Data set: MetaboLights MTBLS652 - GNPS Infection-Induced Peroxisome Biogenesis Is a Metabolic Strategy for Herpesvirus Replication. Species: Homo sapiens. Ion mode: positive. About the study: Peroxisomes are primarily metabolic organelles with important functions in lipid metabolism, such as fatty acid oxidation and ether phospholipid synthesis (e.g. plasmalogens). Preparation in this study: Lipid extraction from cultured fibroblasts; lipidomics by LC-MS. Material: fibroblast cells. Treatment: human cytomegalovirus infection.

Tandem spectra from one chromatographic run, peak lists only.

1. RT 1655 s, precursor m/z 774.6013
{"mz": [478.1265,492.0703,504.1808,510.3455,518.1207,524.1185,591.3298,632.2374,633.1639,731.2452], "ab": [40,36,76,56,27,37,26,100,34,43]}

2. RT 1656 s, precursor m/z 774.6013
{"mz": [490.1972,492.2911,504.2261,506.1877,510.2163,524.0887,591.2842,632.2564,633.2386,731.1859], "ab": [31,39,70,25,82,25,34,100,39,26]}

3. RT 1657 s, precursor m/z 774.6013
{"mz": [478.3509,492.4054,504.1144,510.1021,577.2603,591.3878,630.2585,631.2725,632.1756,633.2535], "ab": [21,48,100,55,27,24,23,26,60,23]}

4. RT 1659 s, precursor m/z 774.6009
{"mz": [490.1307,492.1994,504.2069,505.9700,510.3271,630.6992,631.5924,632.2646,633.1890,731.1770], "ab": [38,51,83,28,32,58,45,100,51,53]}

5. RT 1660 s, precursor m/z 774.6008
{"mz": [478.3015,490.0479,492.2918,504.1830,506.2741,510.1437,518.1589,524.0306,632.2809,633.3481], "ab": [24,21,39,88,35,91,21,20,100,40]}

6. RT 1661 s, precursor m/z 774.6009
{"mz": [338.9856,478.2988,492.0820,504.1327,505.8646,510.1792,536.2101,631.2731,632.3603,633.3832], "ab": [22,21,18,100,21,59,30,26,78,31]}

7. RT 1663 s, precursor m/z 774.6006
{"mz": [478.2387,492.1566,504.0935,509.7402,510.3523,536.0958,577.2114,591.0535,632.3010,633.2803], "ab": [20,47,66,21,34,23,28,20,100,38]}

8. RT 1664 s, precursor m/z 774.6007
{"mz": [478.1042,492.1452,504.1169,510.1663,518.2135,524.1755,536.0560,591.0630,632.2607,633.0159], "ab": [40,49,100,89,32,68,61,44,78,40]}

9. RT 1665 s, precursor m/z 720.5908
{"mz": [419.7577,464.2006,478.1920,479.2430,480.2837,481.2890,482.1986,536.8644,578.3104,579.1887], "ab": [11,12,43,68,37,21,100,16,93,32]}

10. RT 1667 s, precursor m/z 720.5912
{"mz": [464.2207,478.2611,479.1514,480.1784,481.2248,482.2289,537.3976,577.7455,578.3754,579.2920], "ab": [14,92,53,45,20,89,34,16,100,17]}

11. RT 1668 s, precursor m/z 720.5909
{"mz": [464.1814,478.2079,479.1752,479.7536,480.3130,481.2227,482.1432,537.1664,578.2523,579.3491], "ab": [8,44,44,19,14,15,100,21,65,34]}

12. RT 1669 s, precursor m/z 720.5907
{"mz": [464.0527,478.3022,479.1820,480.4452,481.2832,482.1223,537.2678,576.9218,578.2607,579.2302], "ab": [13,34,33,8,11,100,32,6,49,30]}

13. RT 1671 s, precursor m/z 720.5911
{"mz": [464.2034,478.0368,479.0997,481.6777,482.1847,537.2123,577.4122,578.2499,579.1873,579.8092], "ab": [14,27,35,13,100,24,9,39,31,10]}

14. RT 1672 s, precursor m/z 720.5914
{"mz": [464.3477,478.2026,479.3045,480.1960,481.1584,482.1717,537.1435,577.1312,578.2864,579.4066], "ab": [14,23,20,8,8,100,28,6,36,15]}

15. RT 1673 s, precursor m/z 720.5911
{"mz": [464.1837,478.1738,479.1739,480.2296,482.1838,510.0018,537.1854,577.7470,578.3481,579.4665], "ab": [24,24,13,11,100,14,21,13,19,13]}

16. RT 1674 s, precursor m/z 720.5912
{"mz": [429.1990,478.2358,479.2428,480.2399,482.1153,537.2571,575.4257,578.3292,579.1647,701.7775], "ab": [5,25,10,8,100,26,4,32,10,5]}

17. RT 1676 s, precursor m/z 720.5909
{"mz": [464.2717,478.0891,479.0629,481.1875,482.1797,537.1978,577.3027,578.1795,578.9111,579.5249], "ab": [10,39,11,5,100,41,11,37,5,10]}

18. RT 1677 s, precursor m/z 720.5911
{"mz": [464.1409,478.1845,479.0310,480.2210,482.1044,533.5569,537.2006,578.3169,578.9440,579.4544], "ab": [11,26,13,4,100,4,16,25,7,9]}

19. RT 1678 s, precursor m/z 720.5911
{"mz": [464.1263,478.1470,479.3144,482.1522,510.1700,537.3256,578.1943,578.8508,579.4714,605.1703], "ab": [18,20,9,100,4,17,36,28,7,6]}

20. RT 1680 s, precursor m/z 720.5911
{"mz": [464.2014,478.2129,480.2462,481.7117,482.2358,510.4996,537.3306,578.1216,579.3777,701.3907], "ab": [13,18,6,8,100,7,22,19,12,5]}

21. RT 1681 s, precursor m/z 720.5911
{"mz": [464.1604,478.2328,479.3430,480.2472,481.2170,482.1462,537.4323,578.2399,579.2998,701.2460], "ab": [5,20,16,4,5,100,19,22,12,5]}

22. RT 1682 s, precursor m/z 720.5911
{"mz": [464.3074,478.2777,479.3966,482.1461,536.9313,537.4824,577.1028,577.6177,578.2844,579.4513], "ab": [7,10,7,100,11,4,4,8,13,11]}

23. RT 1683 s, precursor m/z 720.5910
{"mz": [464.1982,478.0923,479.0615,481.4000,482.1286,536.8972,537.5383,578.2850,579.0720,579.5970], "ab": [11,32,9,5,100,9,6,25,11,5]}

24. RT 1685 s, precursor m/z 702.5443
{"mz": [266.1673,339.1253,364.1078,390.0898,684.2236], "ab": [12,21,100,15,9]}

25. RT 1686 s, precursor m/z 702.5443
{"mz": [266.1607,339.1194,364.0797,390.0915,684.2485], "ab": [12,21,100,14,8]}

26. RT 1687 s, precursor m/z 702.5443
{"mz": [266.1721,339.1354,364.0783,390.0999,684.2303], "ab": [12,21,100,13,8]}

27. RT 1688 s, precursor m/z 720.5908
{"mz": [478.2560,479.2771,481.4157,482.1818,510.2651,537.0685,577.8505,578.4579,579.0979,702.1862], "ab": [22,7,14,100,5,32,10,37,13,5]}

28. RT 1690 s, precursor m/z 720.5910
{"mz": [450.1446,463.9821,478.2056,479.1538,481.4025,482.1738,536.8774,537.4227,578.3259,579.2411], "ab": [5,21,61,19,4,100,27,27,45,31]}

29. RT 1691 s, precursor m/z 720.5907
{"mz": [464.2200,478.1613,479.2190,480.3061,482.1352,510.2018,536.5774,537.3279,578.3282,579.4879], "ab": [9,21,7,10,100,21,10,16,27,24]}

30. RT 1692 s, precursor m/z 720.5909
{"mz": [464.3295,478.1067,479.3571,481.3703,482.1625,510.2559,537.3149,578.2509,579.2395,604.4518], "ab": [9,39,6,3,100,5,32,24,6,3]}

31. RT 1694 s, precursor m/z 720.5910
{"mz": [222.1858,399.4140,464.1930,478.1277,479.2376,482.2183,510.0664,537.2824,578.0885,579.3046], "ab": [7,5,20,39,15,100,15,32,31,14]}

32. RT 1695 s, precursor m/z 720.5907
{"mz": [450.1147,464.2446,478.1392,479.2613,482.2527,537.0565,577.1138,578.3282,579.4132,701.9756], "ab": [3,18,25,10,100,24,7,16,9,5]}

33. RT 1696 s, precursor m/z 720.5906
{"mz": [342.3409,464.1446,478.0839,482.2107,536.1348,536.8167,537.3293,577.2928,578.3218,579.1066], "ab": [4,3,29,100,5,5,24,6,17,17]}

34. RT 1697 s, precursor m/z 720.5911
{"mz": [423.1178,464.2782,478.3503,479.2974,481.3051,482.1608,537.2051,578.1996,579.0405], "ab": [5,12,19,11,4,100,17,7,5]}

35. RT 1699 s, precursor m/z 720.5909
{"mz": [435.0861,464.2585,478.2867,479.1095,482.1469,537.3050,578.3682,579.2804,691.4080,703.5042], "ab": [8,6,26,5,100,46,28,15,4,8]}

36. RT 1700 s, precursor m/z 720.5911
{"mz": [288.7717,450.2983,478.1681,479.3419,480.1443,482.2526,537.0692,578.2412,578.8772,579.4379], "ab": [7,5,19,12,8,100,15,14,5,6]}

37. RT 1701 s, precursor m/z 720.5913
{"mz": [342.0081,464.3977,478.1781,480.2319,481.5181,482.2470,510.1872,537.0804,578.1732,579.6079], "ab": [4,12,19,3,10,100,5,33,12,5]}

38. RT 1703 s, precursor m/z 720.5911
{"mz": [392.2849,464.2285,478.1785,482.1354,537.0585,578.2745,579.3525], "ab": [3,16,19,100,25,10,5]}

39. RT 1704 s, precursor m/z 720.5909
{"mz": [464.1408,478.2226,481.6849,482.2082,510.7805,536.9907,578.1281,579.0353,579.6165,703.3664], "ab": [18,46,13,100,4,14,22,6,4,4]}

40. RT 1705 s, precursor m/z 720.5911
{"mz": [464.2347,478.1427,481.6667,482.1668,510.3564,537.0097,578.0809,578.7770], "ab": [5,16,6,100,4,19,15,10]}

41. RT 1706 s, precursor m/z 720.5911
{"mz": [464.2449,478.3311,482.1915,510.3022,537.2410,578.2673,579.3658,702.7376], "ab": [10,20,100,5,35,16,8,4]}

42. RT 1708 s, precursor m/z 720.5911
{"mz": [450.1902,464.2460,477.9237,480.1855,482.1592,482.6823,510.6175,537.0819,578.1509,579.4561], "ab": [5,11,20,8,100,5,7,22,10,8]}

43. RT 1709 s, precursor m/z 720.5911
{"mz": [421.2961,464.1662,478.1592,482.1582,509.9177,537.3280,552.6447,578.5029,702.7136], "ab": [4,15,20,100,6,44,3,18,4]}

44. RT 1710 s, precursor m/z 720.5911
{"mz": [455.4336,464.2071,477.8412,478.3421,482.2043,510.1140,537.1292,578.1396,579.0345,701.5402], "ab": [6,12,7,21,100,8,26,6,4,3]}

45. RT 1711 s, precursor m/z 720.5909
{"mz": [464.1382,478.1599,482.1468,510.2790,536.4829,537.1110,578.1685,579.1708,685.4217], "ab": [8,22,100,8,3,16,16,17,4]}

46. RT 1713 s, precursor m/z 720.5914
{"mz": [464.0339,478.3354,482.2364,537.3381,578.3303,579.3204,622.2232,701.8272,702.4664], "ab": [6,10,100,42,12,18,4,3,8]}

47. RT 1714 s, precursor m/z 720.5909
{"mz": [464.0929,478.1851,482.1559,510.4002,537.0245,537.5950,578.1902,579.2623,685.4899], "ab": [10,17,100,4,14,5,7,4,4]}

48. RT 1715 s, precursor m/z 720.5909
{"mz": [478.2464,482.1584,510.1110,537.1829,578.4988,579.4072,657.3345,685.1923,701.3212,703.6138], "ab": [21,100,4,20,8,7,3,6,5,4]}

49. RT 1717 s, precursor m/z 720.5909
{"mz": [464.3226,478.3522,482.2209,537.1319,578.3058,579.4143,701.5611], "ab": [12,7,100,32,19,8,5]}

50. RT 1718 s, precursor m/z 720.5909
{"mz": [240.2997,464.1473,478.0850,482.1840,510.3257,537.1346,578.3073,579.1808,675.3322,701.2158], "ab": [5,4,27,100,6,36,23,9,5,4]}

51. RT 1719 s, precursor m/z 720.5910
{"mz": [408.2743,430.8926,464.2452,478.2089,482.1589,537.2778,579.2019,688.7966,701.4420,703.0304], "ab": [6,8,23,23,100,37,12,6,15,7]}

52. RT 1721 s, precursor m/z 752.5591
{"mz": [294.2030,361.1030,392.1212,734.2132], "ab": [11,15,100,8]}

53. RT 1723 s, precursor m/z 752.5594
{"mz": [294.2084,361.0976,392.1115,734.1749], "ab": [11,15,100,8]}

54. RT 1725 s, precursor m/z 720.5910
{"mz": [418.8259,464.2483,478.2836,482.1661,537.0800,577.6467,578.2137,579.2303,701.4573,702.4240], "ab": [5,28,10,100,32,12,16,10,27,26]}

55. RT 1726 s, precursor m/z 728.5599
{"mz": [292.2039,339.1343,364.1014,365.1841,390.0887,710.2273], "ab": [6,16,12,4,100,8]}

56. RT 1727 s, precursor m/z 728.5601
{"mz": [292.1948,339.1308,364.1220,365.1661,390.0991,710.2500], "ab": [7,16,15,4,100,8]}

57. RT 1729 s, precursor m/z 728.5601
{"mz": [292.1858,339.1459,364.1140,365.1534,390.1019,710.2236], "ab": [7,16,18,5,100,8]}

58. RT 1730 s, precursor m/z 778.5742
{"mz": [294.2041,364.1404,387.1459,392.1079,760.2394], "ab": [14,5,29,100,10]}

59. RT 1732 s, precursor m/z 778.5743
{"mz": [294.1990,364.0986,387.1389,392.1165,760.2136], "ab": [14,5,29,100,9]}

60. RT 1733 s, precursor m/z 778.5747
{"mz": [294.2055,364.1487,387.1294,392.1426,637.1152,760.2275], "ab": [15,3,30,100,3,9]}
